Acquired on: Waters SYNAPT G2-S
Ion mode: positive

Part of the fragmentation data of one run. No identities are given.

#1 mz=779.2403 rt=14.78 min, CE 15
(110.0719,9) (116.0724,12) (120.0776,8) (129.1041,14) (136.0759,13) (153.1031,8) (169.0976,9) (237.0768,15) (299.1701,9) (522.5721,9) (525.7606,9) (535.2752,8) (586.8007,8) (596.3373,8) (622.7803,12) (645.5829,10) (649.3077,9) (725.7283,8) (729.7457,8) (732.9603,10) (745.0029,12) (747.2137,10) (757.2316,13) (757.3834,11) (763.0728,8) (774.3937,12) (779.2294,67) (779.2440,100).

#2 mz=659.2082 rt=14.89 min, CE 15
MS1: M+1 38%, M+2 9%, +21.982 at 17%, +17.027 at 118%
(109.1014,8) (121.0282,15) (149.0235,100) (150.0265,6) (193.0493,53) (194.0528,5) (257.1181,7) (301.1446,9) (325.0682,4) (341.0628,19) (342.0680,4) (385.0897,18) (386.0954,4) (467.1656,3) (533.1005,4) (533.1119,4) (534.1074,4) (659.2061,51).

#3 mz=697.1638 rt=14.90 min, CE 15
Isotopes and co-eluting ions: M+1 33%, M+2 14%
(129.1048,5) (147.0773,5) (149.0222,10) (193.0492,10) (237.0789,12) (249.0961,5) (328.1998,5) (344.0346,7) (385.0885,7) (419.4671,17) (422.8536,7) (448.7573,5) (468.2359,5) (517.2571,5) (543.2618,6) (570.3073,6) (577.1262,6) (603.9890,5) (625.8649,5) (653.3125,6) (653.4987,6) (670.5634,8) (677.7566,5) (686.1723,6) (689.3486,9) (689.3695,5) (693.1116,5) (697.1623,100).

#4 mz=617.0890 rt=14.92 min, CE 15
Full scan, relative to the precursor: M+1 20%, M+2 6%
(110.0717,5) (121.0306,12) (129.1041,5) (133.0948,4) (139.0377,6) (140.0734,10) (147.0443,5) (149.0234,88) (155.0838,8) (175.0382,5) (177.0559,6) (193.0502,100) (237.0780,20) (249.0942,6) (266.0956,4) (301.1510,5) (325.0641,14) (325.0726,5) (341.0621,9) (341.0703,12) (385.0908,35) (484.1086,4) (502.1156,6) (577.1230,21) (577.1367,32) (592.3170,5) (601.2433,7) (604.3362,5).

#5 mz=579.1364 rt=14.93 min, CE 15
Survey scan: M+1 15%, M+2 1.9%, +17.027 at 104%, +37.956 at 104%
(121.0287,23) (122.0330,6) (149.0227,100) (150.0265,33) (151.0297,4) (193.0491,42) (194.0526,22) (341.0656,8) (342.0685,14) (343.0733,3) (385.0909,17) (386.0950,24) (387.0990,3) (534.1125,4) (579.1381,36).

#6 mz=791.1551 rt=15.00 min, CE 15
(102.0539,9) (129.1030,21) (130.0509,8) (167.1181,8) (182.0852,7) (213.0873,10) (587.5360,8) (629.0576,7) (629.1197,8) (651.9332,9) (694.5561,8) (712.1755,7) (715.0670,8) (736.9803,7) (737.3687,9) (749.7809,11) (764.5463,7) (769.7283,7) (769.9998,9) (770.3909,8) (773.5756,8) (773.8885,13) (774.1553,7) (777.0825,10) (778.6575,8) (788.9977,8) (791.1443,74) (791.1625,100).

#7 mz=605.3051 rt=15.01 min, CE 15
(120.0814,44) (129.1047,14) (149.0230,26) (152.0822,11) (163.0420,9) (193.0491,33) (260.1042,8) (283.1543,8) (300.1518,7) (334.1710,7) (400.2034,8) (408.7147,7) (439.2062,10) (495.2619,11) (526.2234,7) (539.2665,7) (548.2804,14) (548.2922,14) (551.2908,9) (581.4973,8) (587.7518,7) (596.7749,8) (596.7894,27) (596.8042,23) (597.2881,15) (597.3080,14) (597.8010,19) (605.3056,100).

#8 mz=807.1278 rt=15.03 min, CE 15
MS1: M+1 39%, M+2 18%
(110.0707,6) (134.0167,5) (160.1399,4) (168.1778,5) (191.1827,7) (198.8956,4) (215.8262,5) (231.8581,9) (410.5034,5) (485.7517,4) (492.5233,4) (597.2749,4) (602.1073,4) (672.3478,5) (689.5532,5) (728.4840,4) (730.3295,5) (731.1762,4) (746.5429,6) (754.6222,4) (775.2194,6) (778.7258,4) (779.2772,4) (785.4004,8) (785.9048,5) (791.6067,5) (802.9556,5) (807.1251,100).

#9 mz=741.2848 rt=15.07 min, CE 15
(109.0995,17) (110.0713,6) (121.0283,17) (149.0240,100) (150.0243,6) (193.0483,67) (193.0537,24) (195.1138,5) (227.2885,8) (237.0737,10) (239.1052,6) (257.1136,12) (257.1237,7) (301.1421,16) (341.0636,27) (423.1429,7) (467.1570,5) (467.1753,24) (468.1721,7) (570.9576,7) (572.5851,5) (694.0323,6) (711.8968,5) (713.8067,5) (727.5089,6) (735.5837,7) (738.4157,5) (741.2866,79).

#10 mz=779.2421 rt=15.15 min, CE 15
(129.1024,5) (149.0235,8) (157.0974,6) (193.0508,5) (207.0616,5) (237.0723,5) (252.0939,7) (385.0942,7) (455.2034,4) (496.2415,4) (536.3217,11) (572.2849,9) (586.7529,6) (604.2816,5) (625.3750,4) (638.9595,6) (662.8154,6) (676.0359,5) (678.0676,8) (723.3114,5) (734.6363,10) (747.2512,7) (753.3635,5) (757.0457,6) (758.4010,7) (773.0925,5) (775.3837,5) (779.2426,100).

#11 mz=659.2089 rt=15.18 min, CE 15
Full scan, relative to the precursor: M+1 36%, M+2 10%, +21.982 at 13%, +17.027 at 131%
(109.1014,9) (121.0286,18) (149.0237,100) (150.0268,11) (193.0495,60) (194.0526,8) (239.1081,3) (257.1177,8) (301.1449,5) (341.0643,29) (342.0644,3) (385.0889,16) (533.1077,10) (534.1046,4) (659.2105,63).

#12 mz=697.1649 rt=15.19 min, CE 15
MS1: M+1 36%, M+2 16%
(129.1027,14) (149.0208,20) (158.0920,12) (193.0473,14) (202.1144,15) (237.0761,8) (281.0533,8) (360.8883,14) (385.0855,8) (480.0921,10) (536.8190,8) (577.1315,11) (598.8514,8) (619.3737,9) (621.1583,24) (623.6481,11) (647.6716,8) (647.8550,9) (649.5271,20) (654.2961,8) (659.9813,19) (667.8323,8) (682.3597,8) (683.7815,9) (687.8555,24) (692.6522,17) (692.6924,8) (697.1717,100).

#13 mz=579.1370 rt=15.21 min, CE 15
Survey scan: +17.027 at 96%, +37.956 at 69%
(121.0284,18) (122.0316,7) (149.0234,100) (150.0270,37) (151.0283,10) (175.0384,3) (193.0492,43) (194.0512,21) (194.0559,9) (195.0518,3) (219.0674,4) (341.0652,10) (342.0661,13) (343.0682,5) (385.0875,12) (386.0933,28) (387.0926,5) (387.1029,5) (534.1071,3) (579.1364,50).

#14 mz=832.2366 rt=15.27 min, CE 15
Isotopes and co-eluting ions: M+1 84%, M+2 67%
(147.0658,19) (149.0459,4) (193.0494,5) (207.0321,17) (221.0839,49) (222.0841,7) (266.9979,30) (267.9980,7) (281.0505,69) (282.0501,19) (283.0485,8) (326.9663,12) (328.9618,4) (341.0161,25) (342.0179,9) (343.0153,6) (355.0685,100) (356.0697,31) (357.0684,14) (400.9828,9) (415.0348,12) (416.0367,4) (429.0855,8) (429.0933,4) (430.0860,4) (503.1021,4) (814.1981,4) (832.2324,8).

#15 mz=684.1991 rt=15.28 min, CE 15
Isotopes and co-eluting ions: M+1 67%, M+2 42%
(147.0667,22) (149.0438,4) (193.0496,6) (207.0320,39) (208.0363,6) (209.0301,4) (221.0842,37) (222.0854,7) (225.0414,5) (267.0000,30) (267.9996,9) (281.0507,24) (282.0520,6) (324.9854,16) (325.9849,6) (341.0167,100) (342.0170,37) (343.0156,15) (355.0674,43) (356.0708,12) (357.0714,5) (400.9843,13) (429.0857,42) (430.0829,11) (430.0906,12) (431.0892,8) (577.1257,6) (684.1984,9).

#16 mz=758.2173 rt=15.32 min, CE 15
(109.1009,9) (147.0649,23) (149.0233,23) (149.0451,8) (193.0490,29) (207.0320,19) (221.0837,25) (257.1145,7) (266.9978,9) (281.0502,100) (282.0513,24) (283.0496,9) (301.1430,21) (324.9845,6) (326.9650,15) (341.0166,43) (341.0672,7) (342.0166,13) (343.0135,8) (355.0676,14) (415.0346,16) (429.0846,13) (467.1686,16) (503.1009,10) (723.2775,9) (741.2858,30) (742.2838,8) (742.2988,8).

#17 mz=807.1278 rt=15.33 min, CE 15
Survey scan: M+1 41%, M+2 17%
(149.0233,6) (150.0197,2) (184.0744,4) (193.0489,7) (194.0566,2) (237.0688,2) (237.0770,6) (239.0758,4) (246.9630,3) (286.2120,3) (301.1449,4) (301.2282,3) (497.9188,2) (536.4724,4) (577.1370,3) (578.1328,3) (581.6603,4) (595.3019,3) (630.2033,2) (728.5488,2) (738.3775,3) (739.7628,3) (752.3274,3) (781.1542,3) (784.4158,3) (798.9615,3) (800.0392,2) (807.1299,100).

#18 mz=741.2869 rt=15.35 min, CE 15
(109.1005,11) (121.0279,8) (139.0420,4) (147.0636,5) (149.0233,100) (193.0493,62) (194.0542,5) (237.0734,3) (239.1070,4) (257.1177,16) (301.1412,13) (341.0634,30) (342.0702,6) (423.1371,7) (449.1646,4) (467.1606,4) (467.1736,7) (468.1691,5) (482.2275,4) (575.2578,3) (644.3372,3) (723.2733,4) (741.2876,70).

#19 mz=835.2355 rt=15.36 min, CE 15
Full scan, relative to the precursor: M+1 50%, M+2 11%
(147.0650,30) (149.0642,11) (207.0317,25) (221.0844,72) (222.0842,31) (223.0778,14) (223.0844,21) (266.9946,17) (267.0015,19) (267.9935,11) (268.0020,15) (268.9914,15) (268.9979,16) (281.0493,93) (282.0489,62) (283.0491,52) (326.9680,12) (341.0150,15) (342.0142,21) (343.0157,26) (355.0682,95) (356.0692,71) (357.0645,100) (358.0653,27) (402.9767,12) (415.0371,12) (417.0280,12) (835.2373,17).

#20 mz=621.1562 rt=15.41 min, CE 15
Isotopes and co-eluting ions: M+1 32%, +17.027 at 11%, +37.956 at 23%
(121.0282,16) (149.0233,100) (150.0266,9) (193.0493,65) (194.0522,4) (219.0665,3) (237.0719,7) (237.0780,6) (325.0729,4) (341.0648,13) (385.0898,21) (386.0925,5) (429.1171,4) (577.1300,39) (578.1236,4) (578.1378,9) (621.1556,77).

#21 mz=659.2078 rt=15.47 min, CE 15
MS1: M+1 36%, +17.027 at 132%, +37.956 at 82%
(109.1013,10) (121.0289,18) (149.0231,100) (150.0264,9) (193.0495,61) (194.0517,9) (239.1064,3) (257.1175,7) (301.1414,10) (341.0647,24) (342.0682,6) (385.0900,13) (386.0910,3) (467.1657,4) (493.1820,4) (533.1058,9) (659.2087,67).

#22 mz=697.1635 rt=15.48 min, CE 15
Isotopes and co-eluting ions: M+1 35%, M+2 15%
(125.0951,13) (140.0782,15) (149.0221,39) (153.0686,22) (176.8728,14) (237.0717,38) (237.0795,23) (238.0825,28) (265.2439,15) (281.1016,31) (301.1894,12) (311.2975,29) (367.9414,13) (385.0955,17) (407.2225,18) (411.3192,14) (413.7107,15) (429.1148,17) (429.1252,19) (469.1775,13) (483.1632,16) (566.5262,18) (577.1298,73) (578.1364,15) (623.3929,21) (631.9254,14) (689.8292,13) (697.1625,100).

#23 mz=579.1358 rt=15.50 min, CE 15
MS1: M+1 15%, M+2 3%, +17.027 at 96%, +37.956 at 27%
(121.0287,21) (122.0318,6) (139.0383,4) (149.0229,100) (150.0261,36) (151.0292,6) (193.0492,41) (194.0526,22) (195.0527,4) (314.0722,6) (341.0633,8) (342.0670,12) (343.0722,6) (385.0901,14) (386.0938,24) (387.0945,9) (534.1068,4) (579.1376,49).

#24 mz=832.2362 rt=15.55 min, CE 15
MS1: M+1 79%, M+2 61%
(147.0657,15) (149.0239,6) (149.0453,7) (207.0328,16) (221.0843,42) (222.0860,9) (266.9985,32) (267.9981,7) (281.0503,62) (282.0497,15) (282.0590,3) (283.0483,10) (326.9630,8) (341.0171,28) (342.0187,9) (343.0151,4) (355.0689,100) (356.0627,9) (356.0717,23) (357.0667,13) (400.9826,9) (401.9817,4) (415.0356,14) (416.0347,4) (429.0852,7) (503.1019,4) (814.1968,6) (832.2308,6).

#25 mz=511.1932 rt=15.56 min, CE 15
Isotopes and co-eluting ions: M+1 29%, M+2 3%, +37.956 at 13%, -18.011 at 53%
(109.1022,3) (121.0286,15) (149.0235,100) (150.0275,8) (193.0494,97) (194.0525,11) (257.1198,4) (301.1417,12) (319.1516,8) (341.0630,16) (342.0641,5) (385.0920,36) (386.0940,6) (422.4698,6) (511.1888,37).

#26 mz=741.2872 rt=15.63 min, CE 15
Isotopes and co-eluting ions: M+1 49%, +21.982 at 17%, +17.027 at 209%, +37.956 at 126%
(109.1014,32) (121.0276,16) (149.0230,79) (150.0266,9) (193.0500,68) (194.0566,7) (237.0756,9) (239.1049,6) (257.1179,16) (258.1158,8) (301.1408,14) (301.1494,6) (302.1497,5) (341.0596,16) (341.0674,26) (342.0650,14) (423.1460,9) (424.1370,5) (449.1623,13) (467.1628,11) (467.1735,11) (468.1675,4) (495.4467,5) (575.2655,4) (576.2671,5) (708.5794,4) (723.2652,5) (741.2894,100).

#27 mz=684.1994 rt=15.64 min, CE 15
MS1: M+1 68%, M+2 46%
(147.0653,25) (149.0242,5) (149.0448,9) (207.0327,33) (208.0344,7) (221.0850,38) (225.0439,6) (266.9986,36) (267.9982,6) (281.0512,24) (324.9859,14) (326.9836,5) (341.0169,100) (342.0179,28) (343.0149,11) (344.0138,5) (355.0683,37) (356.0660,6) (356.0741,6) (357.0666,7) (359.0302,6) (400.9843,15) (401.9817,5) (429.0869,46) (430.0862,17) (431.0888,7) (577.1337,6) (684.1993,13).

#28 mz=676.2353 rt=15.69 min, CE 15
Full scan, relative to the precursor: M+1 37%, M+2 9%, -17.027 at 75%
(109.1013,13) (121.0283,13) (149.0233,82) (150.0271,8) (193.0493,73) (194.0523,8) (257.1169,12) (301.1421,29) (302.1458,5) (341.0644,31) (342.0672,7) (385.0905,45) (386.0932,7) (493.1830,11) (494.1845,3) (533.1037,15) (534.1080,4) (641.1940,12) (642.2016,3) (659.2090,100) (660.2134,36) (661.2144,8).

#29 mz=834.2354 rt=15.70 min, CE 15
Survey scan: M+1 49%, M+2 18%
(147.0660,19) (207.0308,24) (208.0326,11) (221.0814,34) (221.0869,48) (222.0855,26) (223.0819,19) (266.9984,45) (268.0016,13) (268.9969,13) (281.0505,100) (282.0504,32) (283.0470,32) (326.9639,9) (327.9623,12) (341.0108,7) (341.0190,20) (342.0130,7) (343.0180,13) (355.0686,88) (356.0685,56) (357.0658,43) (357.0773,9) (400.9850,10) (415.0342,7) (417.0374,9) (429.0875,12) (834.2407,16).

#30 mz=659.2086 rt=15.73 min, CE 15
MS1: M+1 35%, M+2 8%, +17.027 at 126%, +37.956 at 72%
(109.1017,9) (121.0280,21) (149.0232,100) (150.0270,9) (193.0495,59) (194.0530,8) (257.1129,4) (301.1407,5) (313.0693,3) (325.0699,4) (341.0591,12) (341.0674,11) (342.0687,4) (385.0903,16) (493.1865,4) (533.1078,9) (659.2071,65).

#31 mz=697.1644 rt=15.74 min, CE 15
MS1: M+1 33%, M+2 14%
(109.1008,6) (123.9429,6) (149.0230,9) (149.1304,5) (186.9116,5) (193.0451,11) (193.0513,12) (211.1140,5) (224.1408,9) (237.0730,14) (237.0782,5) (311.2911,9) (341.0717,4) (385.0892,9) (415.2434,5) (423.1790,5) (429.1101,8) (441.3127,4) (521.0166,7) (551.5023,6) (551.8911,5) (561.4047,4) (574.1268,7) (577.1235,11) (662.6729,5) (674.3885,5) (680.6725,5) (697.1622,100).

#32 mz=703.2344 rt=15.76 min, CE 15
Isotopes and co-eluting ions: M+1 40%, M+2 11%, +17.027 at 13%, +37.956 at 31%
(109.0998,3) (109.1033,7) (121.0282,22) (139.0386,5) (149.0234,100) (150.0270,10) (193.0495,84) (194.0541,5) (237.0724,10) (237.0775,13) (238.0779,3) (257.1184,10) (301.1418,7) (341.0634,26) (342.0643,7) (385.0915,23) (429.1120,3) (429.1202,7) (577.1308,54) (578.1300,9) (578.1500,3) (579.1331,4) (703.2374,81).

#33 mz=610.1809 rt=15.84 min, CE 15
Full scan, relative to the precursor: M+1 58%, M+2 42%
(147.0657,27) (148.0657,5) (149.0238,5) (149.0447,5) (193.0483,6) (207.0316,5) (221.0840,48) (222.0863,12) (223.0827,7) (250.9679,8) (265.0210,7) (266.9984,69) (267.9998,13) (268.9951,10) (281.0505,51) (282.0529,6) (283.0529,4) (285.0089,5) (326.9649,12) (355.0695,100) (356.0702,31) (357.0675,20) (400.9770,10) (400.9862,8) (401.9815,9) (402.9815,5) (416.0350,4) (610.1798,7).

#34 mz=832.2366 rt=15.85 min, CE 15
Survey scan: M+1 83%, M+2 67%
(147.0652,24) (149.0446,5) (193.0478,8) (194.0524,4) (207.0325,15) (221.0842,51) (222.0854,6) (266.9976,30) (268.0008,5) (268.9963,4) (281.0504,78) (282.0525,22) (283.0478,10) (326.9634,12) (341.0177,28) (342.0175,13) (343.0118,5) (355.0695,100) (356.0659,16) (356.0728,19) (357.0646,19) (400.9860,6) (401.9820,6) (415.0331,7) (429.0815,6) (430.0866,5) (503.1079,5) (832.2346,13).

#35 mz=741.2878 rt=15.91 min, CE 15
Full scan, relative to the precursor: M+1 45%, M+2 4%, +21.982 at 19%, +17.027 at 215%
(109.1015,24) (110.1041,7) (121.0263,4) (121.0304,12) (149.0234,100) (150.0271,7) (193.0449,15) (193.0513,70) (194.0523,10) (194.0564,4) (221.0848,4) (237.0789,6) (237.0944,5) (257.1161,15) (281.0501,9) (301.1426,19) (341.0634,33) (342.0615,4) (385.0883,5) (405.1341,4) (423.1387,4) (424.1473,5) (449.1534,6) (467.1727,14) (468.1643,4) (577.2585,4) (741.2797,53) (741.2987,33).

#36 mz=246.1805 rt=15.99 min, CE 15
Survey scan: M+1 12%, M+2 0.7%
(100.0753,59) (115.1228,5) (117.1012,100) (124.0733,4) (133.0136,10) (135.0122,8) (135.0805,4) (147.0934,6) (160.9563,6) (162.9720,8) (164.9902,5) (188.1448,4) (189.0241,5) (191.0025,68) (191.9982,10) (192.9785,6) (203.1321,5) (204.0026,5) (204.1155,7) (207.0323,50) (207.2565,6) (208.0285,5) (208.0334,7) (209.0093,9) (209.0282,12) (225.0394,8) (225.0466,5) (246.1807,29).

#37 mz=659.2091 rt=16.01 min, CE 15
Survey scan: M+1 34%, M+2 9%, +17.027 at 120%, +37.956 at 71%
(109.1018,8) (121.0286,20) (149.0231,100) (150.0270,7) (193.0490,70) (194.0535,7) (237.0734,3) (257.1128,3) (257.1198,4) (301.1448,5) (341.0653,28) (342.0670,6) (385.0921,19) (386.0948,3) (533.0995,7) (533.1165,4) (659.2087,60).

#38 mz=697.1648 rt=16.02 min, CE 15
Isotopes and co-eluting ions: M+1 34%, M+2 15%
(133.0460,5) (149.0246,12) (159.1149,6) (173.0572,6) (193.0460,18) (237.0772,11) (255.9658,6) (282.2769,6) (311.2958,29) (312.3003,15) (313.2906,5) (385.0893,13) (403.2606,9) (414.3445,5) (425.3260,12) (427.1092,5) (429.1110,8) (431.0580,7) (435.3600,5) (442.2557,9) (514.1948,6) (524.4995,5) (577.1227,8) (577.1443,15) (591.1382,9) (640.6545,6) (678.7659,6) (697.1616,100).

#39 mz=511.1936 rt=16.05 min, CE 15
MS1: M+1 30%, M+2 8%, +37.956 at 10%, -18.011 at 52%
(109.1009,7) (121.0287,25) (149.0232,100) (150.0273,11) (193.0496,71) (194.0543,9) (301.1415,5) (319.1560,5) (341.0600,7) (341.0685,12) (342.0670,5) (385.0900,32) (386.0895,7) (422.4636,4) (422.4757,3) (467.1735,3) (511.1938,62).

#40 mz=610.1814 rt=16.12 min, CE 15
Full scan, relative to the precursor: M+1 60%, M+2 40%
(147.0658,27) (149.0452,7) (207.0319,7) (221.0846,48) (222.0847,10) (248.9870,6) (250.9678,5) (265.0180,7) (266.9988,86) (267.9927,5) (267.9994,18) (268.9915,5) (268.9988,7) (281.0502,53) (282.0485,9) (282.0560,5) (283.0482,8) (285.0070,8) (326.9610,7) (326.9677,7) (327.9647,6) (355.0692,100) (356.0695,33) (357.0673,18) (400.9837,26) (401.9841,9) (415.0368,6) (610.1805,5).

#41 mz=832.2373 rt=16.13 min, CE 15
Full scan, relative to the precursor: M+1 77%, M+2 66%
(147.0653,22) (149.0225,5) (149.0437,5) (193.0501,11) (207.0322,19) (221.0843,47) (222.0859,11) (266.9987,34) (267.9958,4) (281.0508,68) (282.0519,19) (283.0453,7) (326.9646,12) (341.0165,26) (342.0159,6) (343.0180,4) (355.0691,100) (356.0698,34) (357.0634,8) (357.0722,7) (358.0650,4) (400.9845,9) (415.0348,12) (416.0334,4) (429.0876,8) (503.1022,5) (814.2014,5) (832.2332,8).

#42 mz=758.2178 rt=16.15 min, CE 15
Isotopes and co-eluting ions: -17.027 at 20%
(109.1016,5) (147.0652,22) (149.0232,22) (149.0439,5) (193.0499,20) (207.0322,21) (221.0844,30) (266.9974,12) (281.0508,100) (282.0514,23) (283.0488,11) (301.1441,15) (324.9829,7) (326.9649,17) (341.0171,41) (341.0658,9) (342.0175,11) (343.0165,9) (355.0681,14) (355.0753,5) (415.0363,14) (416.0345,5) (429.0863,15) (467.1662,10) (503.1028,6) (741.2877,26) (742.2894,10) (758.2155,7).

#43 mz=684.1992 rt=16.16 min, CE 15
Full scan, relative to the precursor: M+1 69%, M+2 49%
(147.0657,28) (149.0233,5) (149.0448,7) (207.0319,39) (208.0333,8) (221.0842,45) (222.0844,10) (223.0801,4) (266.9980,30) (267.9992,6) (281.0506,28) (282.0526,5) (324.9841,15) (325.9857,6) (341.0162,100) (342.0168,34) (343.0155,19) (355.0685,34) (356.0706,11) (357.0687,6) (400.9815,12) (401.9817,5) (429.0865,54) (430.0875,21) (431.0845,12) (577.1308,4) (684.1907,4) (684.2055,5).

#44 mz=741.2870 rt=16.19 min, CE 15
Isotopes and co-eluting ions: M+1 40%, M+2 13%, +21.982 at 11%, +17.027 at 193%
(109.1010,29) (121.0261,14) (139.0383,4) (149.0230,95) (149.0591,7) (150.0265,8) (193.0502,100) (194.0526,18) (237.0762,19) (239.1088,5) (257.1107,4) (257.1201,7) (258.1099,4) (297.0379,5) (301.1416,21) (302.1461,7) (320.1540,5) (325.0712,7) (341.0170,5) (341.0650,27) (355.0673,6) (385.0862,7) (423.1401,11) (467.1674,23) (468.1679,8) (603.5258,7) (723.2961,5) (741.2831,54).

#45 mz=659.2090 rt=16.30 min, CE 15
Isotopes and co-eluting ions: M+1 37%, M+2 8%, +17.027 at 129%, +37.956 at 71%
(109.1016,9) (121.0285,15) (149.0234,100) (150.0267,8) (193.0491,69) (194.0541,7) (257.1154,8) (301.1404,8) (325.0670,4) (341.0644,31) (342.0702,5) (385.0841,7) (385.0919,16) (386.0936,4) (493.1794,4) (533.1061,9) (659.2089,67).

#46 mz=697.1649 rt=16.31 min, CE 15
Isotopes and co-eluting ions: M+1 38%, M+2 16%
(107.0909,5) (149.0205,5) (149.0257,15) (193.0497,21) (194.0588,7) (199.0956,6) (207.0662,11) (237.0759,26) (273.1450,5) (311.2941,39) (311.3062,6) (312.2984,8) (333.1761,5) (385.0929,8) (426.1567,5) (429.1126,11) (429.1202,9) (523.4655,5) (552.5125,6) (577.1238,16) (578.1291,6) (661.6228,6) (665.1865,9) (669.2868,7) (680.6595,5) (684.8080,6) (697.1558,97) (697.1687,100).

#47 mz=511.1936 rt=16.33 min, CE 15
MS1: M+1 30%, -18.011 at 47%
(109.1012,3) (121.0287,21) (149.0233,100) (150.0258,7) (193.0496,74) (194.0537,7) (301.1423,7) (319.1532,6) (341.0646,20) (385.0900,18) (386.0931,6) (511.1982,32).

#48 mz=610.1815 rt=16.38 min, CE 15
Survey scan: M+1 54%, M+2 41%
(147.0658,26) (148.0645,4) (149.0452,7) (207.0315,6) (221.0841,49) (222.0842,10) (223.0844,4) (250.9660,5) (265.0179,6) (266.9987,66) (267.9937,5) (268.0005,15) (268.9993,7) (281.0504,49) (282.0512,11) (283.0488,6) (326.9651,13) (327.9664,4) (355.0688,100) (356.0691,33) (357.0677,24) (358.0654,4) (384.9512,7) (400.9835,20) (401.9827,8) (402.9798,4) (415.0368,5) (610.1750,4).

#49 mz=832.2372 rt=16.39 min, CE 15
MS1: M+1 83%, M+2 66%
(117.0516,5) (147.0658,20) (149.0454,5) (193.0474,7) (207.0326,19) (221.0842,43) (222.0848,10) (223.0809,5) (266.9987,31) (281.0507,80) (282.0509,17) (283.0480,9) (326.9647,13) (341.0170,34) (342.0123,5) (342.0217,6) (355.0693,100) (356.0690,28) (356.0766,8) (357.0669,18) (400.9828,10) (415.0346,10) (416.0356,5) (429.0876,10) (430.0855,5) (503.1093,5) (814.2039,6) (832.2388,10).

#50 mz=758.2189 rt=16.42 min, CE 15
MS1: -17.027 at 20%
(147.0661,23) (149.0236,20) (149.0453,6) (193.0488,21) (207.0320,20) (221.0843,25) (257.1160,6) (266.9983,13) (281.0507,100) (282.0518,29) (283.0484,8) (301.1429,16) (324.9854,6) (326.9653,15) (341.0166,44) (342.0166,14) (343.0150,6) (355.0694,17) (415.0323,10) (415.0404,5) (416.0380,6) (429.0879,16) (430.0861,6) (467.1692,8) (503.1051,10) (741.2858,22) (742.2917,12) (758.2174,9).

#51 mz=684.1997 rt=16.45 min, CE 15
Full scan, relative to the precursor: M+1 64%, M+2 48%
(147.0654,22) (149.0452,9) (193.0510,4) (207.0322,36) (208.0325,7) (221.0848,37) (222.0847,7) (223.0794,3) (266.9993,27) (267.9962,4) (268.9969,5) (281.0500,27) (282.0500,6) (324.9861,18) (341.0168,100) (342.0176,31) (343.0161,18) (355.0687,41) (356.0694,13) (357.0674,7) (359.0285,6) (400.9833,12) (401.9834,4) (402.9836,4) (429.0865,46) (430.0870,18) (431.0847,12) (684.1981,8).
